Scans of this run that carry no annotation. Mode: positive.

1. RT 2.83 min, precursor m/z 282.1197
strong (>30%): 99.0867 109.0488 110.0324 127.0822 133.0614 150.0887 152.0765
medium (5-30%): 104.0609 116.9636 120.0511 121.0335 123.0494 125.9060 129.0014 137.0418 142.0609 155.0863 220.9607 263.0819 280.1371

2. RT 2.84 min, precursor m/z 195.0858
strong (>30%): 107.0593
medium (5-30%): 92.0528 93.0473 95.0367 95.9998 98.0598 102.0336 103.0516 105.0451 106.0575 108.0778 110.0681 113.0681 113.9459 121.0707 125.0666 149.0986

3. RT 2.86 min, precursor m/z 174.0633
strong (>30%): 102.0467 103.0535 129.0545 130.0654 146.0650
medium (5-30%): 91.0522 101.0365 104.0559 117.0574 128.0522 174.0625
weak (<5%): 105.0482 118.0658 131.0698 147.0714

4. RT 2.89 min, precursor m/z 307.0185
strong (>30%): 112.0813 155.0890
medium (5-30%): 95.0636 98.0622 99.0991 107.0779 110.0667 111.0605 127.1199 149.0769 164.0893 222.9878 240.0388 263.1144 266.0081 266.1068 275.0060 288.1457 291.0949 304.0042
weak (<5%): 274.0761 305.1696

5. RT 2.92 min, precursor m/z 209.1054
strong (>30%): 93.0582 94.0645 104.0533 106.0644 122.0598 150.0551
medium (5-30%): 91.0493 92.0458 95.0626 97.0514 98.0561 99.0918 102.0323 107.0336 108.0469 109.0872 110.0544 114.1004 123.0683 125.0698 151.0495 154.0842

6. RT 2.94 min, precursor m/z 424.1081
strong (>30%): 336.0547
medium (5-30%): 271.0435 295.0699 334.0468 337.0601 352.0463 368.0293 377.0718 392.0860
weak (<5%): 98.0553 253.0337 263.0174 287.1422 312.0721 333.0775 351.0581 378.0793 382.0618

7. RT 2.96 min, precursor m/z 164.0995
strong (>30%): 94.0370 105.0709 120.0426 121.0541 122.0616
medium (5-30%): 93.0302 98.9450 98.9916 104.0574 106.0460 108.0509 110.0345 119.0335 119.8338 125.0715 131.1514 137.0912 164.1005

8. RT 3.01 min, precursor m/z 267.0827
strong (>30%): 62.0588 91.0406 92.0208 106.0529 107.0471 108.0460 109.0758 110.0630 115.0456 119.0370 122.0838 124.0815 132.0755 136.0634 141.9884 142.1294 149.0560 153.0771 159.0586 190.0772 264.0934 265.1195

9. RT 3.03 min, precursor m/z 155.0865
strong (>30%): 98.0560 99.0872 127.0917
medium (5-30%): 94.0772 99.8828 100.0884 107.0611 110.0447 127.0314 138.0764

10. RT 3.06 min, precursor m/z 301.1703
strong (>30%): 301.1696
medium (5-30%): 91.0540 95.0826 103.0478 117.0589 118.0650 121.0480 130.0670 132.0872 157.0816 170.0883 171.0895 242.1238 287.0685
weak (<5%): 124.0856 146.0658 155.0971 162.8633 169.0714 192.8696 205.0789 285.1982

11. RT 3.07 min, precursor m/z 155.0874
strong (>30%): 98.0589 99.0858 127.0880 155.0878
medium (5-30%): 82.0620 95.0546 107.0776 108.0669 110.0639 112.0764 128.1022

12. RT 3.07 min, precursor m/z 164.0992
strong (>30%): 94.0384 107.0472 120.0489 121.0498
medium (5-30%): 92.9501 93.0305 96.0417 97.0441 105.0669 108.0381 109.0612 110.9226 111.0108 119.0321 122.0588 122.1107 123.0693 124.0572 126.9801 128.0554 162.0985
weak (<5%): 126.8962

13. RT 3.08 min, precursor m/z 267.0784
strong (>30%): 94.0682 104.0733 106.0517 109.1016 111.0594 120.0406 122.0656 123.0777 124.0836 136.0611 137.0704 138.8307 145.9641 267.0784
medium (5-30%): 97.0754 105.0802 108.0805 110.0114 110.8795 152.9698

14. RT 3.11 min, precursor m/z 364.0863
strong (>30%): 98.0619 110.0633 362.2016
medium (5-30%): 109.1047 111.0832 114.0776 127.0904 128.0476 194.1104 273.0432 305.1012 310.9601 317.0960 321.0602 332.0493 344.0596 345.1771 349.0452 350.1496 355.0862 360.0450 362.0733

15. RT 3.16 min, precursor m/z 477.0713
strong (>30%): 267.0746 270.0447 341.0135 343.0951 363.0641 364.0641 379.1180 381.0834
medium (5-30%): 99.0964 100.0686 109.0740 268.0741 297.0432 303.0637 321.0163 323.2794 340.0475 340.2266 345.1059 382.1123 387.2227 460.1483

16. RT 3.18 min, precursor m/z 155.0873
strong (>30%): 99.0956 100.0875 115.1192 127.0872 128.0375 128.0932 129.0355 155.0834
medium (5-30%): 82.0031 82.9007 98.0575 109.0728 110.0608 114.9527 120.0388 127.0108

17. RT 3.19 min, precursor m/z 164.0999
strong (>30%): 94.0375 105.0674 120.0436 121.0495 164.0970
medium (5-30%): 66.0143 93.0298 95.0400 96.0476 103.0566 104.0569 107.0380 108.0441 109.0230 109.0709 116.9771 122.0733 123.0600 125.0799 148.0671 149.0637 152.0371

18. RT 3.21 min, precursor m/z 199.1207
strong (>30%): 97.0673 103.0541 115.0535 130.0683 153.1161
medium (5-30%): 91.0477 95.0578 98.0785 99.0514 103.1415 107.0844 109.1008 113.0781 125.0710 128.9472 137.1155 138.9554 156.0677 159.0955
weak (<5%): 153.0314

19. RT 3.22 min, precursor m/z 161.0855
strong (>30%): 93.0319 98.0611 104.0532 108.0270 114.0885 115.0626 129.0583 130.0688 131.0706
medium (5-30%): 89.0343 92.9942 102.0327 103.0496 105.0472 117.0592 119.0315 120.0346 130.1734 132.0786 143.0648

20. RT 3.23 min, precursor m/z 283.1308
strong (>30%): 119.0384 136.0647 283.1273
medium (5-30%): 93.0563 94.0453 95.0605 98.0364 101.0584 104.0491 105.0401 106.0591 108.0632 110.0583 118.0884 127.0811 137.0527 153.0578 242.2931 263.0542 264.0895 264.9956 265.1007

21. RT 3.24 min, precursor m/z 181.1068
strong (>30%): 91.0506 97.9670 121.0667
medium (5-30%): 81.0397 96.0529 102.9705 103.0472 105.0840 107.0582 109.1141 130.0701

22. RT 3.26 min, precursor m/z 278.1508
strong (>30%): 92.0314 117.0757 121.0289 122.0415 123.0795 128.0581 129.0793 131.0640 136.0544 144.0777 149.0181 168.0733 179.0576 261.0790 263.2142 276.1295
medium (5-30%): 97.9732 106.9967 244.2780

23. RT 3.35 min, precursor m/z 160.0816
strong (>30%): 89.0387 103.0544 115.0536 116.0530 117.0588 130.0582 131.0641
medium (5-30%): 105.0589 114.0424 114.9993 119.0523 128.0756 131.8370 132.9798

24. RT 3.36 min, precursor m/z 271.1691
strong (>30%): 91.0370 94.0659 97.0846 109.0803 112.0832 113.0327 118.0630 120.0420 120.0994 121.0488 125.0094 125.0704 130.0695 268.0660
medium (5-30%): 109.9862 115.9586 123.0923 138.1327 144.0705 255.1908 256.1000 263.1185

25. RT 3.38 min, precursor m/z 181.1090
strong (>30%): 91.0528 97.0821 103.0525 105.0489 108.0892 109.0636 110.0570 113.9713 121.0724 125.0685 137.0860
medium (5-30%): 92.0640 96.0688 99.0111 106.0535 107.0393 111.0818 112.0827 115.0128 116.9671 124.1066 161.1111

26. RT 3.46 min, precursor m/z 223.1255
strong (>30%): 93.0566 94.0622 104.0504 107.0485 113.0335 150.0606
medium (5-30%): 78.0303 91.0499 95.0651 98.0051 99.0315 108.0555 109.0679 112.0278 113.9703 114.0337 115.0196 117.0854 122.0590 123.8527 126.0347 144.0439

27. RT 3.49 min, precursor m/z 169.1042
strong (>30%): 96.0770 98.0606
medium (5-30%): 89.0336 102.0981 107.0699 112.0205 113.0077

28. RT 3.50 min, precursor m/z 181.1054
strong (>30%): 94.0737 95.0639 97.9593 102.0585 119.0639 121.0657 134.0811
medium (5-30%): 95.9935 99.0140 104.0524 106.0631 113.9365 115.0463 120.0463 125.0663 125.8933 130.9811 165.1141

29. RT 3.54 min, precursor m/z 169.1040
strong (>30%): 96.0797 98.0577
medium (5-30%): 89.0503 94.0651 97.0350 99.0644 106.0696 107.0673 113.0317 124.0652 135.0596
weak (<5%): 97.0782 123.1153

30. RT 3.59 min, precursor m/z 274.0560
strong (>30%): 109.0591 110.0585 113.0373 130.0662 272.1809
medium (5-30%): 95.0929 107.0461 114.9480 115.0536 118.0752 120.0389 123.0922 125.0740 129.0530 130.8896 132.9821 141.0481 158.0978 163.0196 257.0005 258.1129

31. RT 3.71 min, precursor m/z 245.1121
strong (>30%): 125.0731
medium (5-30%): 98.0604 110.0218 126.0778 127.0524 130.0674 181.1062
weak (<5%): 108.0748 109.0416 114.0513 117.0554 120.0799

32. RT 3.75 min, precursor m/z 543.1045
strong (>30%): 296.0882 317.0201 543.1044
medium (5-30%): 253.0242 297.1992 299.0405 300.1005 301.1692 302.0851 303.1453 316.0182 318.0148 340.0420 341.0954 345.0679 357.0910 366.2095 369.9672 377.0856 386.0504 387.0597 425.0596

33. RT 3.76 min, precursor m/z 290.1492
strong (>30%): 125.0747
medium (5-30%): 92.0451 97.0775 98.0562 106.0575 107.0438 108.0737 109.0881 110.0518 113.0640 121.0685 126.0711 127.0803 143.0796 154.1046 157.0933 160.0910 173.1115 181.0935 271.1179 272.1180 274.0901

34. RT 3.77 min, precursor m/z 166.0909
strong (>30%): 91.0545 103.0565 104.0542 107.0741
medium (5-30%): 94.9914 97.0833 98.0648 104.9658 105.0586 106.0017 106.1105 108.0575 109.0738 120.0846 125.0391 125.9827 148.0723

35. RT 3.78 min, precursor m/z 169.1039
strong (>30%): 96.0768 98.0580
medium (5-30%): 95.0519 97.0758 99.0628 141.1021 169.1019
weak (<5%): 103.0780 108.0624 113.1028 119.0689 122.0942 124.0758 133.0831 134.0905 151.0933 152.0753

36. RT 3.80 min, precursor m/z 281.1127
strong (>30%): 281.1104
medium (5-30%): 95.0645 109.0421 120.0499 121.0397 123.0784 124.0809 264.1126 279.1167
weak (<5%): 98.0873 107.0403 118.0510 122.0824 125.0685 139.0950 142.0652 238.1219 262.1131 262.2921 263.1183 264.2062 269.0949

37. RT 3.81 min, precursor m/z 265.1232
strong (>30%): 107.0499
medium (5-30%): 91.0565 99.0896 100.0761 108.0567 113.0663 114.0498 124.0780 130.0703 132.0443 247.1084 265.1231
weak (<5%): 92.0518 94.0334 95.0480 97.0367 106.0598 109.0108 121.0457 127.0361 150.1048 263.0995

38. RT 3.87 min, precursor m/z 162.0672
strong (>30%): 91.0539 93.0390 102.0361 117.0594 120.0616 121.0576 142.0947 162.0643
medium (5-30%): 100.0716 105.0651 107.8795

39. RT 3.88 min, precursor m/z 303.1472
strong (>30%): 98.0580 100.0739 303.1472
medium (5-30%): 91.0585 95.0600 97.0685 99.0535 103.0491 110.0785 113.0558 120.0540 124.0764 129.0794 131.0571 144.9994 148.0882 154.0296 243.0967 256.0698 284.0782 286.1790 301.1412

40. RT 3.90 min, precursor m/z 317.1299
strong (>30%): 105.0884 110.0577 118.0685 120.0840 130.0616 274.0488 290.1649 317.1313
medium (5-30%): 91.0527 100.0792 102.9578 109.0625 124.0759 132.0776 145.0879 148.0597 221.1226 280.0794 282.0975 287.1190 295.1003 300.1494

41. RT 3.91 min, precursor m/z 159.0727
strong (>30%): 100.0753 103.0484 130.0664
medium (5-30%): 77.9635 96.0786 101.0389 102.0432 125.0294 144.0847

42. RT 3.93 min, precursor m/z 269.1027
strong (>30%): 94.0600 98.0523 100.0699 105.0456 107.0622 108.0757 109.0746 119.0325 121.1081 122.1125 124.0863 152.0563 158.0598 267.1309 267.2729 269.1039
medium (5-30%): 93.0489 114.0605 127.0379 145.0090 148.0611 154.0720

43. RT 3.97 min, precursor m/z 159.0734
strong (>30%): 103.0532 130.0701
medium (5-30%): 100.0635 102.9695 104.0566 106.9834 120.0583 126.9837 128.0569 131.0631 151.0476
weak (<5%): 133.0477

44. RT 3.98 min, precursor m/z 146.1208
strong (>30%): 113.0332 114.0361 115.0230
medium (5-30%): 104.0751 112.0242 121.0208 127.0394

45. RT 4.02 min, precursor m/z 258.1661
strong (>30%): 100.0800 103.0571 104.0463 105.0673 117.0610 129.9793 132.0850
medium (5-30%): 99.0637 107.0784 109.0536 111.0843 113.0568 116.0592 130.0747 131.0641 133.0870 138.9923 150.9730 168.0860 169.0805 199.1570 256.1056

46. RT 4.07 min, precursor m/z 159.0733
strong (>30%): 102.0472 103.0570 130.0668
medium (5-30%): 100.0168 100.0733 104.0546 105.0640 112.0144 127.0527 129.0678 131.0793 159.0727
weak (<5%): 102.9092

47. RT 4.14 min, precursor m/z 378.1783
strong (>30%): 97.9767 103.0543 105.0786 106.0393 107.0489 108.0793 111.0752 115.0933 132.0867 269.0999 285.1125 285.2160 291.0077 295.1412 297.0670 307.0321 313.1412 335.0387 345.1962 358.1422 361.1200 376.1395

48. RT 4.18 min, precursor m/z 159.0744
strong (>30%): 102.0458 103.0560 130.0684
medium (5-30%): 77.0499 93.0520 98.0137 100.0154 104.0575 120.0599 129.0529 131.0620 144.0486
weak (<5%): 117.0572

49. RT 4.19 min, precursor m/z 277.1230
strong (>30%): 91.0544 107.0568 277.1232
medium (5-30%): 94.0588 105.0655 106.0595 108.0858 110.0505 111.0751 118.1054 119.0591 121.0256 125.0693 127.0544 130.0728 134.1061 134.9825 136.0788 139.0914 149.0284 275.1058 275.1981

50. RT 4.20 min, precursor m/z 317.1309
strong (>30%): 130.0684 160.0807 317.1348
medium (5-30%): 106.0984 107.0522 110.0630 113.9588 115.0580 117.0597 120.0586 122.1068 131.0668 132.0851 158.0580 159.0690 258.0727 273.1247 278.1131 279.9426 288.1940 297.0962 301.1420

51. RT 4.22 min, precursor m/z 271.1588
strong (>30%): 114.0558 130.0640 269.1432
medium (5-30%): 91.0508 95.0765 100.0715 101.0409 111.0979 118.0800 122.0851 123.1024 124.0793 125.0849 138.0482 158.0645 217.1601 227.0503 268.2052 268.7664 269.2783
weak (<5%): 108.0582 109.0684

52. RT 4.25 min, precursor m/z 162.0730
strong (>30%): 120.0579
medium (5-30%): 91.0599 93.0427 94.0387 103.0315 118.0377 121.0598 144.0659
weak (<5%): 95.0439 100.0137 102.0375 105.0873 147.0683

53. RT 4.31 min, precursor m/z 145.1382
strong (>30%): 112.0278 113.0314
medium (5-30%): 98.0184 114.0708 116.1187 126.0400

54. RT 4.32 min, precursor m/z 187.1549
strong (>30%): 104.0529 115.0586 128.1110
medium (5-30%): 91.0619 97.9637 102.0987 103.0297 107.1113 114.0917 116.0597 117.0792 124.0814 130.0554 142.0609 144.0867 145.1414 145.1894 146.1356 170.1167 173.1549

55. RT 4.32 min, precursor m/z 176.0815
strong (>30%): 102.0442 103.0545 130.0668
medium (5-30%): 104.0595 120.0863 128.0500 131.0693 158.0603 159.0786
weak (<5%): 105.0661 106.0633 115.0708 118.0664 129.0531 133.0905 134.1183 148.1118

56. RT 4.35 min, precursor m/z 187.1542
strong (>30%): 128.1057 129.1090 157.0756
medium (5-30%): 86.1022 91.0569 96.0005 98.0884 102.0372 103.1251 104.0510 105.0410 115.0640 117.0659 120.0479 127.9298 145.1341 147.0264 168.0823
weak (<5%): 85.8956 111.0810

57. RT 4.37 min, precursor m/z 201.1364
strong (>30%): 115.0650 117.0988 123.0818
medium (5-30%): 86.0908 97.0069 98.0603 102.0357 105.0434 108.0969 111.0295 111.0881 113.0276 114.0912 121.1120 126.0335 129.0579 130.0667 142.0626 143.1122 144.0683 156.0897 173.1358

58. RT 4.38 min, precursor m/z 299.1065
strong (>30%): 98.0548 100.0799 103.0433 111.0909 117.0625 130.0633 148.0378 253.1448 255.1075 265.1147 267.0927 280.1078 292.1031 297.1657
medium (5-30%): 91.0467 120.0396 151.0512 180.0959 262.0235 273.0537 283.0995 296.8170

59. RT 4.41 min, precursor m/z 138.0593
strong (>30%): 94.0631 95.0668 107.0578 108.0680 109.0731 120.0446 121.0758
medium (5-30%): 92.0450 93.0426 96.0780 108.9925 122.0833

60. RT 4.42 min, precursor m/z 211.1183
strong (>30%): 93.0400 97.0610 98.0598 110.0680 114.0865 115.0592 121.0759 122.0918 123.0963
medium (5-30%): 99.0446 107.0931 109.0794 111.0616 113.0991 127.0886 134.0954 135.1033 136.0220 141.1098 150.0840 154.0742 168.1501

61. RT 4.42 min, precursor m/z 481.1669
strong (>30%): 107.0500 131.0650 132.9887 263.0425 271.0341 277.1166 278.1203 282.1182 285.1286 300.0632 336.0060 342.0989 356.0049 368.1023 395.1044 400.0990 437.1484 445.3879 451.1625 452.1351 464.1733 472.8354

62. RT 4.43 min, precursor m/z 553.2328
strong (>30%): 277.1191
medium (5-30%): 107.0482 278.1243

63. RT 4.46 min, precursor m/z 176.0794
strong (>30%): 103.0544 130.0670
medium (5-30%): 102.0487 104.0679 108.0773 115.0612 119.0567 128.0509 129.0526 131.0905 147.0941 148.0770 158.0669
weak (<5%): 100.0608 105.0522 106.0955 107.0605 117.0378 121.0460 159.0571

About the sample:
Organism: Micromonospora craterilacus
Acquired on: micrOTOF-Q II
Preparation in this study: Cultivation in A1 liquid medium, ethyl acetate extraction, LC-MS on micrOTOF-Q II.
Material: culture extract
Medium: A1 liquid medium
Extract: ethyl acetate
Study: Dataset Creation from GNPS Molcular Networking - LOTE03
